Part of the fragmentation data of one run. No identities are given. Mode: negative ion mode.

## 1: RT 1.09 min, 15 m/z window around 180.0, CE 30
mz,intensity
77.0,3
91.0,7
119.0,58
147.0,100
149.0,7
150.9,9
151.0,4
154.9,50
155.0,2
155.9,6
156.9,7
164.9,4
168.9,14
169.0,4
173.0,7
175.0,7
177.0,4
178.9,10

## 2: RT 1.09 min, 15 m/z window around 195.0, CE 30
mz,intensity
59.0,27
71.0,34
75.0,19
89.0,19
91.0,30
119.0,39
149.0,26
150.9,26
153.0,19
161.0,40
163.0,31
164.9,100
166.9,16
168.9,27
177.0,41
178.9,45
191.1,71
194.1,24

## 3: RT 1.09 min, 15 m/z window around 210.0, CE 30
mz,intensity
103.0,7
119.0,7
135.0,11
149.0,6
153.0,18
163.0,10
163.1,37
164.9,4
177.0,25
179.0,8
181.0,100
182.0,24
183.0,20
189.0,11
194.9,6
205.0,6
207.1,16
209.0,6

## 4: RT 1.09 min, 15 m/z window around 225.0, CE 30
mz,intensity
73.0,54
103.0,9
119.0,17
147.0,10
147.0,11
164.1,13
164.9,14
168.9,7
177.0,16
178.9,36
192.9,20
194.9,7
196.9,100
198.9,8
205.0,22
210.9,8
221.1,23
224.9,11

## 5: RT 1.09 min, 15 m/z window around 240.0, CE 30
mz,intensity
75.0,18
103.0,68
119.0,21
131.0,55
133.0,17
147.0,26
177.0,65
179.0,20
189.0,17
192.9,23
194.9,34
196.9,24
205.0,100
206.0,20
206.9,40
212.9,20
217.0,34
219.0,28

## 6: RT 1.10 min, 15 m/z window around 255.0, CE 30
mz,intensity
103.0,50
119.0,51
131.0,35
133.0,9
147.0,100
164.9,12
175.0,40
177.0,15
192.9,28
194.9,9
205.0,32
210.9,21
220.9,47
222.9,11
232.9,58
238.9,13
248.9,13
255.2,12

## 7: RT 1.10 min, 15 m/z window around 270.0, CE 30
mz,intensity
103.0,6
105.0,4
119.0,32
131.0,10
133.0,8
147.0,100
159.0,5
175.0,55
192.9,17
205.0,4
206.9,5
220.9,20
222.9,6
223.0,7
234.9,6
238.9,5
246.9,4
248.9,25

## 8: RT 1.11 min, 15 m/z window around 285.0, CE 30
mz,intensity
103.0,14
119.0,21
121.0,13
131.0,43
133.0,17
147.0,100
159.0,15
175.0,72
214.9,11
220.9,13
234.9,13
236.9,15
250.9,10
262.9,23
278.9,11
280.9,13
282.9,8
283.3,12

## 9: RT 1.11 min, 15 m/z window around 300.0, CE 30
mz,intensity
59.8,4
63.0,4
72.6,4
74.1,5
76.4,4
78.5,4
91.8,6
119.0,19
147.0,100
148.0,5
151.7,5
175.0,54
192.9,5
210.9,4
214.9,8
220.9,9
250.9,19
278.9,25

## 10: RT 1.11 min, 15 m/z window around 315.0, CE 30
mz,intensity
53.5,36
77.1,42
107.8,48
147.0,67
152.8,51
174.2,49
175.0,47
220.9,55
228.4,65
252.9,70
262.9,100
264.9,71
286.2,49
290.9,73
292.9,50

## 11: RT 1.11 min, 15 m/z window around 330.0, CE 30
mz,intensity
120.1,26
127.1,24
147.5,28
206.9,38
234.9,44
235.7,31
236.9,40
250.9,45
252.9,33
253.0,26
262.9,33
274.9,38
278.9,100
280.9,48
288.0,30
290.9,34
298.9,30
306.9,85

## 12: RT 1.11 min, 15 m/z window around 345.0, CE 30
mz,intensity
91.8,100
128.8,50
147.0,91
160.9,50
171.6,52
205.0,55
206.9,65
262.9,85
263.9,60
266.9,52
266.9,61
290.9,80
296.9,61
305.0,91
306.9,77
310.9,90
318.9,59
322.9,53

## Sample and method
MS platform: Thermo Q Exactive Orbitrap
Sample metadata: run type: standard; material: small molecule standard mixes; method: negative ion mode, C18 reversed phase; sample source: standards (STD); chromatography: Reversed phase; Thermo Hypersil GOLD aQ C18 (100 x 2.1mm,1.9um); pulldowngroup: standards
Data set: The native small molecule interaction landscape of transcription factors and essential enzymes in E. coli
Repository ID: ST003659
